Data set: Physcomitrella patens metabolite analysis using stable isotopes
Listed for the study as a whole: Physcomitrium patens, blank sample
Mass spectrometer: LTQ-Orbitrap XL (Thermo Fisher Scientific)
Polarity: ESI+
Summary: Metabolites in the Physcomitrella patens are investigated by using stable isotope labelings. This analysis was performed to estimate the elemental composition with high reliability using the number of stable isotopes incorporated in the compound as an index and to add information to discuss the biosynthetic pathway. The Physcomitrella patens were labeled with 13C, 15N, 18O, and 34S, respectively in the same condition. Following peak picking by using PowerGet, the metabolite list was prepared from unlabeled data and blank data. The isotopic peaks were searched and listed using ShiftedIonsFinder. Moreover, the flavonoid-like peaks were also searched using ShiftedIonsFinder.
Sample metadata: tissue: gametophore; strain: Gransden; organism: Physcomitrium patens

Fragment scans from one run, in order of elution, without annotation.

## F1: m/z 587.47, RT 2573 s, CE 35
{"MZ": [337.41,475.45,477.41,489.44,493.50,494.46,495.41,496.48,503.42,513.36,517.40,568.56,569.49,570.43], "intensity": [6,9,13,13,18,26,43,21,8,13,7,13,100,41]}

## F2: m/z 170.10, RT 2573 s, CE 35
{"MZ": [92.02,92.99,142.15,143.07,152.21,153.17,155.20,170.09], "intensity": [100,14,4,10,5,11,9,30]}

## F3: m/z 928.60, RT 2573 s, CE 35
{"MZ": [569.36,587.42,683.79,731.43,748.57,868.43,909.25,910.42], "intensity": [19,100,4,7,3,4,5,8]}

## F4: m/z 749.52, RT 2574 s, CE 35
{"MZ": [569.59,585.47,587.41,590.47,605.18,608.29,649.34,671.15,677.44,695.47,713.46,730.68,731.31], "intensity": [4,4,100,3,4,4,4,5,7,12,13,16,42]}

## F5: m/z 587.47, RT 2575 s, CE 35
{"MZ": [337.47,475.36,477.44,489.43,493.47,494.43,495.42,496.44,503.49,513.41,551.48,568.87,569.49,570.45], "intensity": [7,13,17,18,22,38,59,20,12,15,7,37,100,42]}

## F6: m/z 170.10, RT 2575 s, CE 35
{"MZ": [59.07,92.04,93.02,128.09,129.01,142.15,143.12,152.16,153.17,154.99,170.13], "intensity": [5,100,17,3,3,7,9,9,14,8,26]}

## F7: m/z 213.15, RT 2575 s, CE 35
{"MZ": [181.09], "intensity": [100]}

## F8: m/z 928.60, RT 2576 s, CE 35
{"MZ": [471.16,475.08,495.38,569.50,587.50,623.86,765.44,766.28,909.62,910.65], "intensity": [4,3,4,26,100,4,7,4,6,4]}

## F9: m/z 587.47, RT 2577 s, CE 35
{"MZ": [475.46,477.47,478.46,489.40,493.56,494.55,495.44,496.42,503.39,513.44,551.49,568.50,569.40,570.50], "intensity": [10,9,5,12,17,27,39,16,6,14,5,11,100,35]}

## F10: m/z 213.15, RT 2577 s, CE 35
{"MZ": [181.07], "intensity": [100]}

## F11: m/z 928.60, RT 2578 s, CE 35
{"MZ": [333.46,337.36,569.33,586.89,587.51,622.78,731.26,883.83,909.71,910.51,911.25], "intensity": [3,3,16,4,100,6,5,3,6,5,3]}

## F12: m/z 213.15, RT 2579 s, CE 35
{"MZ": [182.09], "intensity": [100]}

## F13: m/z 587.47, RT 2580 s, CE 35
{"MZ": [337.35,475.45,477.55,489.44,493.42,494.39,495.43,496.44,503.46,513.42,514.39,568.90,569.51,570.50], "intensity": [8,10,14,12,13,23,48,12,13,11,8,28,100,39]}

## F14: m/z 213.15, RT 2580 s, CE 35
{"MZ": [181.07,195.05], "intensity": [100,3]}

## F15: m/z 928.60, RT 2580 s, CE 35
{"MZ": [335.18,337.41,461.30,463.40,569.38,587.43,729.70,748.51,869.91,909.82,910.70], "intensity": [4,3,3,7,14,100,3,4,4,4,9]}

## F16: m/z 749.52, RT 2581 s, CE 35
{"MZ": [453.33,569.52,585.60,586.67,587.43,597.45,608.49,671.19,677.64,695.34,713.33,730.52,731.35], "intensity": [3,4,7,9,100,4,8,4,6,3,22,14,49]}

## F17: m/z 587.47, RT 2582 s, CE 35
{"MZ": [463.39,475.40,476.34,477.44,489.37,493.59,494.42,495.39,496.49,503.37,513.55,568.49,569.47,570.51], "intensity": [6,11,6,13,15,14,17,48,13,10,14,11,100,36]}

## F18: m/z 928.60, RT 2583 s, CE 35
{"MZ": [307.37,345.33,489.44,531.35,569.46,587.32,681.41,731.45,766.43,780.68,803.00,892.44,909.43,910.61], "intensity": [5,4,5,4,25,100,4,8,9,4,3,4,9,9]}

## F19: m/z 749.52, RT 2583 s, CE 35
{"MZ": [359.30,567.35,585.62,586.90,587.57,611.60,694.87,713.64,730.27,731.29], "intensity": [4,3,5,12,100,3,3,11,5,55]}

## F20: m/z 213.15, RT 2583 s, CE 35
{"MZ": [181.08,195.04], "intensity": [100,7]}

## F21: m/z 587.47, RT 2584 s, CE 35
{"MZ": [337.33,475.49,477.43,489.38,493.44,494.41,495.45,496.42,503.37,513.36,551.49,568.57,569.46,570.44], "intensity": [5,6,8,9,9,16,34,8,8,14,7,14,100,26]}

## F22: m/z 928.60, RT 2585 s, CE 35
{"MZ": [309.43,569.54,586.95,587.60,731.29,846.46,910.56], "intensity": [4,5,7,100,7,3,9]}

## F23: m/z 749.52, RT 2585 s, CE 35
{"MZ": [585.43,587.44,608.35,615.04,695.28,713.47,731.20], "intensity": [5,100,3,3,5,12,58]}

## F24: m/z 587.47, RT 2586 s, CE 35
{"MZ": [458.40,476.42,478.43,490.51,494.48,495.38,496.45,504.43,514.59,518.49,532.44,552.50,569.54,570.43], "intensity": [4,7,10,8,4,13,33,8,10,4,6,4,17,100]}

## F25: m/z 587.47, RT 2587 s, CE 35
{"MZ": [475.41,477.48,489.45,493.46,494.57,495.44,496.46,503.38,513.49,517.44,531.50,568.56,569.45,570.46], "intensity": [11,10,12,8,18,40,16,9,12,8,7,10,100,31]}

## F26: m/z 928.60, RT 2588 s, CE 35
{"MZ": [477.65,569.50,587.39,731.35,766.63,784.00,815.46,842.93,869.25,892.30,909.54,910.53], "intensity": [9,20,100,3,3,4,3,4,4,3,3,11]}

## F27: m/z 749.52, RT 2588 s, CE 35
{"MZ": [585.64,587.41,590.13,607.39,653.57,677.68,691.26,695.57,713.40,731.35], "intensity": [4,100,4,4,3,4,3,9,16,56]}

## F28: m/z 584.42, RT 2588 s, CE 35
{"MZ": [209.22,221.18,222.31,237.29,255.33,297.22,360.35,373.24,474.22,491.28,492.38,548.47,551.45,566.39], "intensity": [10,10,7,8,17,9,14,10,8,19,100,12,10,79]}

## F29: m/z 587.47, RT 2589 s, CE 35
{"MZ": [461.46,471.42,475.38,477.44,489.46,493.40,494.41,495.40,496.49,503.31,513.40,568.47,569.46,570.47], "intensity": [5,4,8,12,8,9,13,39,14,9,12,12,100,34]}

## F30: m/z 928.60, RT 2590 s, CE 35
{"MZ": [477.55,495.46,503.50,569.53,586.90,587.53,691.41,731.46,766.29,774.15,883.76,890.85,909.76,910.63], "intensity": [4,3,4,14,13,100,3,7,5,3,4,3,10,4]}

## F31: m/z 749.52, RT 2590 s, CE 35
{"MZ": [587.43,590.21,608.59,610.44,695.24,713.32,730.40,731.30,732.68], "intensity": [100,3,5,3,6,11,8,52,3]}

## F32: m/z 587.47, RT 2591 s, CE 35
{"MZ": [476.45,478.51,489.37,490.50,495.28,496.40,503.89,504.56,514.44,518.58,532.38,552.51,569.50,570.46], "intensity": [7,10,5,13,16,37,7,5,15,4,4,6,19,100]}

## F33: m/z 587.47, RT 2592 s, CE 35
{"MZ": [337.41,397.48,461.28,463.42,475.52,477.38,489.43,494.52,495.48,503.48,513.35,517.53,531.52,569.40], "intensity": [4,4,4,4,11,12,12,7,34,9,10,4,4,100]}

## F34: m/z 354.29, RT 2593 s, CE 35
{"MZ": [103.02,174.85,313.34,330.96,336.19,336.79,338.17], "intensity": [52,100,7,4,12,28,4]}

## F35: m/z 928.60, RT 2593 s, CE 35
{"MZ": [278.53,309.09,335.16,569.54,587.55,610.58,651.87,741.27,749.45,764.57,877.26,904.02,909.74,910.41], "intensity": [3,4,6,30,100,3,3,4,7,4,4,3,5,17]}

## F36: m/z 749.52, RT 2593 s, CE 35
{"MZ": [586.12,587.39,604.05,607.29,608.62,695.49,713.23,730.72,731.32], "intensity": [3,100,3,4,4,7,13,9,51]}

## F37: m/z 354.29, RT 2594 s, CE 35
{"MZ": [103.00,174.33,174.93,175.99,266.99,284.99,295.22,313.23,314.04,331.09,335.21,336.15,336.92,338.03], "intensity": [67,18,100,8,52,6,4,8,6,5,14,13,46,6]}

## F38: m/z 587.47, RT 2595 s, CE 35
{"MZ": [337.22,461.40,475.41,477.51,489.51,493.43,494.42,495.42,503.41,513.45,517.43,531.46,551.54,569.40], "intensity": [4,4,6,11,9,4,4,33,9,9,5,5,5,100]}

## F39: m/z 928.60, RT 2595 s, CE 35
{"MZ": [569.45,587.47,655.57,707.51,766.41,790.13,846.75,857.30,910.08,910.98], "intensity": [27,100,5,3,3,4,6,3,12,5]}

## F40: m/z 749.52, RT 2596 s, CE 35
{"MZ": [586.51,587.44,608.38,628.97,653.39,667.50,671.28,695.62,713.49,730.70,731.40], "intensity": [4,100,9,3,4,5,3,3,13,13,50]}

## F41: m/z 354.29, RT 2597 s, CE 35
{"MZ": [103.06,174.86,175.92,267.05,284.98,295.27,313.17,314.03,331.12,335.21,336.22,337.00,338.06,339.09], "intensity": [57,100,5,49,9,3,10,5,6,10,17,35,3,4]}

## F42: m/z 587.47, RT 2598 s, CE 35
{"MZ": [337.38,397.35,461.43,475.49,477.47,489.46,494.65,495.50,503.43,513.50,517.41,531.50,551.49,569.39], "intensity": [4,4,5,8,11,12,6,35,9,11,4,6,5,100]}

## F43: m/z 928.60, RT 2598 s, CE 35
{"MZ": [309.22,337.41,569.37,587.51,731.00,748.72,765.50,766.67,892.20,896.74,910.60], "intensity": [6,4,19,100,5,5,6,3,8,5,4]}

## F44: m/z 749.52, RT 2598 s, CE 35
{"MZ": [563.22,586.47,587.57,590.46,602.57,603.58,607.57,608.45,640.44,695.53,713.01,713.67,730.76,731.36], "intensity": [5,12,100,4,5,3,3,6,3,5,5,7,24,54]}

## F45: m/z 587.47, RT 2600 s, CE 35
{"MZ": [337.23,407.34,461.29,475.47,477.37,489.50,494.47,495.46,503.41,513.38,517.39,531.38,551.37,569.42], "intensity": [4,3,4,8,11,9,5,36,8,11,4,5,4,100]}

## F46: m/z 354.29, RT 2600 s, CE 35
{"MZ": [103.13,174.40,175.02,267.05,294.31,295.25,313.22,331.15,335.78,336.60,338.22], "intensity": [63,23,100,14,3,3,22,6,6,51,7]}

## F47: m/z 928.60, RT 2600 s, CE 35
{"MZ": [309.44,335.57,337.38,503.77,569.41,587.40,731.30,749.13,766.01,810.39,828.83,847.59,892.28,910.37], "intensity": [4,4,5,4,20,100,10,4,5,3,5,5,4,12]}

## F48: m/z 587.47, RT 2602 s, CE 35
{"MZ": [337.37,397.44,449.44,475.35,477.39,489.52,494.57,495.45,503.41,513.45,517.35,531.36,551.39,569.41], "intensity": [3,3,4,10,11,10,6,34,9,13,4,4,6,100]}

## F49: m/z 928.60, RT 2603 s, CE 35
{"MZ": [477.54,495.19,531.80,569.41,587.39,601.46,602.57,660.68,671.00,678.91,731.17,731.80,909.41,910.45], "intensity": [4,5,3,13,100,3,3,5,3,4,7,3,5,6]}

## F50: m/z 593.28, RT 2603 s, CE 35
{"MZ": [533.31,534.29,535.40,566.40], "intensity": [38,100,14,3]}

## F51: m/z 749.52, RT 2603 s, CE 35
{"MZ": [564.16,569.29,585.50,587.51,590.38,603.19,608.33,651.38,671.28,695.27,713.31,713.98,730.64,731.32], "intensity": [6,4,4,100,9,5,9,4,4,5,14,3,22,56]}

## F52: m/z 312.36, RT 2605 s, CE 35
{"MZ": [129.12,201.03,239.28,253.17,254.10,270.77,276.34,282.26,294.23,295.15,312.46], "intensity": [1,1,1,1,1,1,1,1,11,1,100]}

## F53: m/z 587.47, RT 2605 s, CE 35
{"MZ": [379.27,403.33,461.41,471.57,475.42,477.42,489.50,495.34,503.49,513.46,517.50,531.38,551.51,569.39], "intensity": [5,3,4,4,8,13,12,35,9,11,4,5,6,100]}

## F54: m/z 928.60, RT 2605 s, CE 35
{"MZ": [309.16,431.17,475.59,495.35,497.57,498.65,556.45,569.46,587.46,759.47,896.10,909.50,910.57,919.75], "intensity": [5,4,8,4,4,4,4,5,100,3,5,11,6,4]}

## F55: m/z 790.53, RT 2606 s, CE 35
{"MZ": [496.28,534.39,589.47,772.39], "intensity": [5,8,3,100]}

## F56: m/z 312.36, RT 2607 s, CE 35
{"MZ": [129.07,143.07,191.23,212.21,236.93,253.28,257.25,275.31,283.15,284.28,293.16,294.24,295.28,312.43], "intensity": [1,1,1,1,1,1,1,1,2,1,9,7,5,100]}

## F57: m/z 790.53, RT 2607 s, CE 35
{"MZ": [496.42,534.30,649.27,771.70,772.37], "intensity": [7,6,4,13,100]}

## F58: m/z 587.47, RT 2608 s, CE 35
{"MZ": [337.23,471.46,475.47,477.46,485.55,489.39,494.51,495.50,503.46,513.41,517.46,531.44,551.50,569.39], "intensity": [4,4,7,13,4,13,6,33,8,12,4,5,4,100]}

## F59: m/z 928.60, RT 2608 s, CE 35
{"MZ": [309.42,484.39,495.85,569.37,587.43,630.21,633.14,637.57,731.38,788.19,874.37,884.60,909.77,910.50], "intensity": [7,5,4,12,100,4,4,5,6,4,3,7,11,9]}

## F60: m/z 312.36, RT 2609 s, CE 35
{"MZ": [100.10,128.93,137.18,143.23,211.18,228.23,253.26,275.28,283.02,284.27,293.31,294.34,295.18,312.42], "intensity": [1,3,1,1,1,1,1,1,1,1,9,6,5,100]}
